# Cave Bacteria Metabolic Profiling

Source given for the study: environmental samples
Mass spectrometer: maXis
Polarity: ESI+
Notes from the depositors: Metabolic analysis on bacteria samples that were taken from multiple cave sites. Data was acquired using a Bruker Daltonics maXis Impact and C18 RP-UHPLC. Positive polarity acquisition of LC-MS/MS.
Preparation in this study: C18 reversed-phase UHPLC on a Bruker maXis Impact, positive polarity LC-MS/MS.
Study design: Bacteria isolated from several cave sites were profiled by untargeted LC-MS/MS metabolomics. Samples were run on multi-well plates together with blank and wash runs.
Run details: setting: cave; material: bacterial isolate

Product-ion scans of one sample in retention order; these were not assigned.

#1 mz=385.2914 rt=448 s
- ++++, 50-100%: 385.2930
- +++, 20-50%: 327.2296
- ++, 5-20%: 63.9700	147.0785	154.9458	195.1148	258.0468	274.1440	283.2025	325.3289	328.1350	329.2184	335.7330	343.2095

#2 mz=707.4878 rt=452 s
- ++++, 50-100%: 707.4926
- ++, 5-20%: 103.0726	115.0883	130.0638	142.9425	159.0955	256.2652	284.2005	297.9856	311.2548	327.2294	329.1515	397.2676	557.0538

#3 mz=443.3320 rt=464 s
- ++++, 50-100%: 443.3336
- ++, 5-20%: 46.9646	267.0553	300.1648
- +, 0-5%: 135.0042	158.0591	158.9651	206.9707	238.8998	261.1309	278.0945	292.0856	339.2247	357.2461

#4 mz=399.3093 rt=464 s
- ++++, 50-100%: 399.3046
- ++, 5-20%: 80.9528	109.1097	111.0827	115.9605	116.9716	117.9573	159.9767	159.9943	167.9968	201.1302	301.0885	315.2865	335.3033

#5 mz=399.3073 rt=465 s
- ++++, 50-100%: 399.3057
- ++, 5-20%: 97.0994	106.0011	109.1014	115.9628	206.0852	207.9528	215.0367	243.8533	273.2136	285.1093	320.9805	341.2112	394.0346

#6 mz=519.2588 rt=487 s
- ++++, 50-100%: 519.2583
- ++, 5-20%: 133.0666	149.1349	251.0406	307.1057	310.2141	350.1770	351.2573	352.2594	363.1696	364.1727	365.1707	399.7609	517.3363

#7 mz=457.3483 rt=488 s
- ++++, 50-100%: 457.3482
- ++, 5-20%: 108.0782	205.0080	217.1433	228.0816	238.8631	241.1881	317.1742	321.2299	323.1566	329.0109	340.3232	361.1302	384.3646

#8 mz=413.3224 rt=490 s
- ++++, 50-100%: 413.3210
- ++, 5-20%: 80.9457	126.0332	131.0860	134.1142	153.0023	169.9944	184.8877	208.0417	237.0356	315.2266	324.1614	327.0840	371.2581

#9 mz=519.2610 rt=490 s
- ++++, 50-100%: 519.2566
- ++, 5-20%: 107.9707	109.1056	164.1214	185.0553	219.1025	251.0491	307.1062	363.1658	428.0898	478.2647	505.5336	516.2761	516.3845

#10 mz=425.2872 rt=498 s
- ++++, 50-100%: 425.2863
- ++, 5-20%: 119.0867	153.0220	177.0110	189.0353	215.1487	245.0935	247.1673	271.0627	294.0732	315.1315	324.3349	402.9428	423.1975

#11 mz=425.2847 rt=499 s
- ++++, 50-100%: 425.2872
- ++, 5-20%: 125.0355	131.0087	136.0665	137.1282	189.0025	211.1209	221.0697	221.1880	231.0844	279.2661	293.8926	320.1440	381.2328

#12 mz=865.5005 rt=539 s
- ++++, 50-100%: 865.5049
- +++, 20-50%: 339.2938	643.5243
- ++, 5-20%: 149.1323	284.8111	305.2729	313.2778	340.2914	345.2951	380.3841	391.2930	583.2537	609.2748	816.9074

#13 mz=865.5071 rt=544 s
- ++++, 50-100%: 643.5273	865.5067
- +++, 20-50%: 339.2870	379.2726
- ++, 5-20%: 270.9841	284.8053	419.3094	565.3126	566.3010	583.2492	603.5372	605.2885	609.2653	644.5395

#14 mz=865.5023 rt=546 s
- ++++, 50-100%: 865.5048
- +++, 20-50%: 339.2856	643.5292
- ++, 5-20%: 163.1476	270.9873	313.2751	339.3595	340.2887	428.9044	583.2458	604.5438	605.2882	609.2666	644.5269

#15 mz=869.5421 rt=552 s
- ++++, 50-100%: 643.5252	644.5276
- +++, 20-50%: 379.2825	865.5115	866.5106	867.5099	869.5341
- ++, 5-20%: 249.0033	339.2832	340.2838	380.2877	583.2443	587.2916	605.2947

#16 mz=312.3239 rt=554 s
- ++++, 50-100%: 312.3235
- ++, 5-20%: 74.0971	84.0817	103.0966	136.0940	137.0697	140.1070	147.1119	158.1514	165.0723	170.1625	230.1330	246.0430	310.3100

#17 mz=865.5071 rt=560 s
- ++++, 50-100%: 865.5059
- +++, 20-50%: 339.2905	643.5280
- ++, 5-20%: 239.2384	267.1078	340.2921	379.2744	429.1686	584.2656	603.5281	604.5429	605.3026	609.2593	644.5126

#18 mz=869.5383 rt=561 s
- ++++, 50-100%: 643.5209
- +++, 20-50%: 644.5291	865.5073	866.5078	869.5421
- ++, 5-20%: 249.0085	339.2805	340.2906	379.2755	605.2861	605.5413	609.2568	645.5271	867.5007

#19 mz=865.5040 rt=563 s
- ++++, 50-100%: 865.5058
- +++, 20-50%: 339.2866	643.5194
- ++, 5-20%: 313.2662	313.3043	324.2612	340.2888	379.2813	491.2745	492.2758	577.5247	583.2481	603.5226	609.2652

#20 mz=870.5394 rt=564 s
- ++++, 50-100%: 643.5236
- +++, 20-50%: 379.2801	644.5291	645.5289
- ++, 5-20%: 149.0242	249.0025	339.2869	584.2451	604.5352	605.3030	866.5107	867.5110	868.5129	870.5457

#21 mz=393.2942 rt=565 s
- ++++, 50-100%: 149.0228
- +++, 20-50%: 393.2967
- ++, 5-20%: 89.9797	109.1034	150.0256	167.9967	168.0611	173.0111	211.1407	212.0515	226.0506	230.1261	233.1251	323.1275

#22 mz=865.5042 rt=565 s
- ++++, 50-100%: 865.5027
- +++, 20-50%: 339.2883	643.5225
- ++, 5-20%: 95.0865	313.2580	340.2945	447.2335	583.2507	604.5409	605.2894	609.2653	643.6293	644.5459
- +, 0-5%: 379.2818

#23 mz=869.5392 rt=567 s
- ++++, 50-100%: 643.5244
- +++, 20-50%: 379.2805	644.5248	865.5085	866.5117	869.5363
- ++, 5-20%: 230.9909	380.2818	583.2522	605.2915	606.2932	609.2604	645.5390	867.5171

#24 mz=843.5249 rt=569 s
- ++++, 50-100%: 617.5091
- +++, 20-50%: 618.5132	843.5219
- ++, 5-20%: 249.0030	313.2703	339.2862	353.2651	379.2837	380.2852	579.2805	605.2939	619.5159
- +, 0-5%: 230.9942	314.2793

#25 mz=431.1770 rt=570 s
- ++++, 50-100%: 431.1773
- ++, 5-20%: 175.1486	179.0024	182.0256	184.8922	203.1280	219.0907	245.1740	249.0235	267.1038	277.2529	379.8026	416.1503	429.3331

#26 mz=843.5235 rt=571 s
- ++++, 50-100%: 617.5075
- +++, 20-50%: 618.5110	843.5239
- ++, 5-20%: 95.0865	249.0016	313.2729	353.2642	379.2801	579.2761	605.2990	619.5178
- +, 0-5%: 265.2462	339.2936	380.2823

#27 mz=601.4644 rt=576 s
- ++++, 50-100%: 601.4634
- +, 0-5%: 89.0638	110.0709	145.0700	151.1440	183.1482	273.0607	276.2178	298.0674	311.1631	500.0994	558.0084	576.0054	599.7792

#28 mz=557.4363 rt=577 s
- ++++, 50-100%: 557.4359
- +, 0-5%: 148.0467	173.0948	184.8864	198.0885	221.0554	233.1281	250.1729	322.1028	332.9920	341.1593	389.3412	494.1165	555.3512

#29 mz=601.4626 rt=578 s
- ++++, 50-100%: 601.4632
- ++, 5-20%: 195.0647	267.1131
- +, 0-5%: 113.1283	176.0916	280.1898	281.2453	286.8030	358.4113	397.2842	401.1804	447.3511	531.3358	559.3353

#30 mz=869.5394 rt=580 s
- ++++, 50-100%: 643.5242	644.5277
- +++, 20-50%: 379.2841	865.5008	866.5048	867.5153	869.5333
- ++, 5-20%: 231.0018	339.2997	340.2882	605.2990	645.5421	646.5383	685.5316

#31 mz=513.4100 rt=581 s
- ++++, 50-100%: 513.4113
- +, 0-5%: 162.9165	168.9179	200.8653	227.1668	236.1977	274.0586	289.1241	364.7959	388.4633	389.2080	424.8156	469.3257	471.0757

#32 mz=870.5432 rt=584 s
- ++++, 50-100%: 379.2789	643.5253	644.5301
- +++, 20-50%: 605.2981	866.5052	867.5118	870.5452
- ++, 5-20%: 249.0143	285.8126	309.2239	341.0561	607.3103	645.5323	868.5125

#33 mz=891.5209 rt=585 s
- ++++, 50-100%: 891.5187
- +++, 20-50%: 609.2667
- ++, 5-20%: 90.9781	133.0389	251.0888	259.1145	342.7622	345.1621	373.2382	383.2389	431.1837	569.2374	618.5398	887.5178

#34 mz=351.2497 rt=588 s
- ++++, 50-100%: 284.2948
- ++, 5-20%: 128.1057	151.1514	170.1523	172.1625	186.1818	211.2014	220.0952	257.1631	277.2663	278.1839	309.2252	349.1815	349.2725

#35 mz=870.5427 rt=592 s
- ++++, 50-100%: 643.5270	644.5300
- +++, 20-50%: 379.2784	645.5343	866.5077	867.5103
- ++, 5-20%: 149.0280	178.9733	243.0717	340.3079	380.3183	605.2964	868.5315	870.5319

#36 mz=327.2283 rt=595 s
- ++++, 50-100%: 327.2285
- +++, 20-50%: 256.2597
- ++, 5-20%: 83.0462	86.0581	117.9506	128.1126	147.1148	186.2308	210.8898	214.2487	217.8999	229.2117	233.9213	238.0926

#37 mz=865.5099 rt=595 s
- ++++, 50-100%: 865.5085
- ++, 5-20%: 190.9008	191.8941	230.9726	263.8396	270.9808	327.2358	339.2859	565.3110	583.2543	584.2609	609.2643	610.2610	643.5202

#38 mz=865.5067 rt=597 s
- ++++, 50-100%: 865.5076
- +++, 20-50%: 339.2863	643.5248
- ++, 5-20%: 190.9696	249.0050	284.8106	327.2194	379.2770	422.2450	459.1030	583.2347	583.3332	609.2811	644.5177

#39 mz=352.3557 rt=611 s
- ++++, 50-100%: 352.3556
- ++, 5-20%: 86.0952	99.0443	116.1099	123.1114	145.1373	163.1095	191.9048	193.2011	195.9350	221.1909	241.9636	284.2927	293.1773

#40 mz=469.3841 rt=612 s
- ++++, 50-100%: 469.3829
- ++, 5-20%: 120.9813	174.0431	184.9040	186.0979	200.1505	256.9021	287.1874	303.1548	327.2214	403.3419	424.3309	467.3281	467.5277

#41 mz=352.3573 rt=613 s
- ++++, 50-100%: 352.3548
- ++, 5-20%: 85.0636	86.0989	97.0995	151.0490	168.1722	185.1270	218.0771	241.1635	264.2401	284.2901	305.1828	307.2664	312.3338

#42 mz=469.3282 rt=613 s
- ++++, 50-100%: 469.3258
- +++, 20-50%: 80.9475	127.1134	140.0673	145.1086	147.1197	162.9065	168.0433	184.8928	198.9686	300.8232	315.1068	322.2425	376.2939

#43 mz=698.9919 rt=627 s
- ++++, 50-100%: 698.9921
- +++, 20-50%: 190.9039
- ++, 5-20%: 90.9764	133.1011	140.1521	175.1279	184.9825	196.8627	198.8686	271.1283	282.9322	289.2529	457.1082	471.1064

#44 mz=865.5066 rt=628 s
- ++++, 50-100%: 865.5057
- ++, 5-20%: 189.1529	210.8178	232.9769	299.1777	300.9716	301.2200	365.2673	367.2111	410.2378	583.2542	605.2993	610.2899	643.5309

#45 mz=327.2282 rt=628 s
- ++++, 50-100%: 327.2292
- ++, 5-20%: 118.9285	124.0901	148.0858	153.1352	173.0351	189.8724	213.1969	221.8626	239.0937	243.8858	255.1275	256.2559	325.1574

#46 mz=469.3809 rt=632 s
- ++++, 50-100%: 469.3827
- ++, 5-20%: 123.1159	153.0270	237.0756	243.1185	287.1674	296.0947	303.2277	310.1094	334.1436	353.1220	373.4231	425.3309	467.8547

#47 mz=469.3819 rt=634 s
- ++++, 50-100%: 469.3841
- ++, 5-20%: 104.9702	107.9625	154.0614	184.8851	197.1193	287.1753	290.2103	295.1377	311.1462	358.1976	381.1758	467.2636	467.5450

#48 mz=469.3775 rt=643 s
- ++++, 50-100%: 469.3816
- +++, 20-50%: 104.9739	287.1734
- ++, 5-20%: 107.9688	127.1404	133.9716	153.0664	185.9761	223.0990	257.0807	286.0771	288.1798	304.9123	436.2680

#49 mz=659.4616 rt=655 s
- ++++, 50-100%: 659.4650
- ++, 5-20%: 158.9577	158.9752	184.8912	185.8919	212.1387	216.9162	315.1914	325.2181	379.2958	419.2543	491.3089	617.7546	657.4392

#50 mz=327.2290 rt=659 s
- ++++, 50-100%: 327.2290
- +++, 20-50%: 325.2080
- ++, 5-20%: 105.0028	116.9771	117.9626	124.0861	158.9644	192.8718	215.8917	228.0848	233.9069	238.8756	243.8862	245.8773

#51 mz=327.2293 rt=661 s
- ++++, 50-100%: 327.2279
- +++, 20-50%: 215.8917
- ++, 5-20%: 115.9618	117.9593	118.9653	158.9642	217.9274	230.8700	233.8998	235.9041	238.8914	252.9098	284.2878	325.2098

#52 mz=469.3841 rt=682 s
- ++++, 50-100%: 469.3832
- ++, 5-20%: 176.1107	186.0549	188.0094	198.9967	218.0364	221.0080	231.0304	239.2016	269.1031	287.2351	288.9456	343.2295	467.4319

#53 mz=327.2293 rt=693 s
- ++++, 50-100%: 327.2283
- +++, 20-50%: 215.8869	233.8989	235.8936
- ++, 5-20%: 116.9707	128.9637	158.9698	204.8549	220.8719	230.8612	230.8815	240.8891	243.8806	325.2171

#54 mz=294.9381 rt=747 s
- ++++, 50-100%: 115.9647	117.9590
- +++, 20-50%: 119.9545	158.9620
- ++, 5-20%: 90.9793	116.9747	120.9923	128.9600	137.9744	166.1471	174.9963	227.1669	229.9576	247.9669

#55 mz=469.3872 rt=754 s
- ++++, 50-100%: 90.9821	162.9981	166.0217	172.9907	176.9901	199.0050	215.0352	231.0544	242.1711	264.0918	315.2024	321.2089	427.2641	466.5167

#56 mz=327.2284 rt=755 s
- ++++, 50-100%: 327.2266
- +++, 20-50%: 118.9660	217.8857	233.9042
- ++, 5-20%: 116.9723	144.9915	215.1111	215.8855	228.8971	229.2451	240.8736	245.8707	261.8976	325.2082

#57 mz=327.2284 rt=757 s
- ++++, 50-100%: 327.2288
- +++, 20-50%: 194.8653	202.8609	215.8870	217.8822	233.8988
- ++, 5-20%: 162.0527	195.0483	210.8856	220.8690	238.8792	243.8815	251.9129	255.1656

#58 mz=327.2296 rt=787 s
- ++++, 50-100%: 327.2275
- +++, 20-50%: 158.9671	202.8711	210.8870	215.8894	238.8774	263.8949	325.2164
- ++, 5-20%: 192.8770	212.8820	220.8680	234.9032	235.8881	243.8796

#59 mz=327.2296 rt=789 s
- ++++, 50-100%: 327.2292
- +++, 20-50%: 90.9762	116.9723	158.9638	186.2215	192.8749	202.8722	215.8900	229.8961	230.8712	233.9023	235.9044	238.8743	325.2115

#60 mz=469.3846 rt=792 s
- ++++, 50-100%: 469.3866
- +++, 20-50%: 158.9665
- ++, 5-20%: 127.9891	142.9477	269.0740	298.3503	343.2200	355.2851	379.0995	386.1957	429.1711	458.6830	466.8159	467.5634
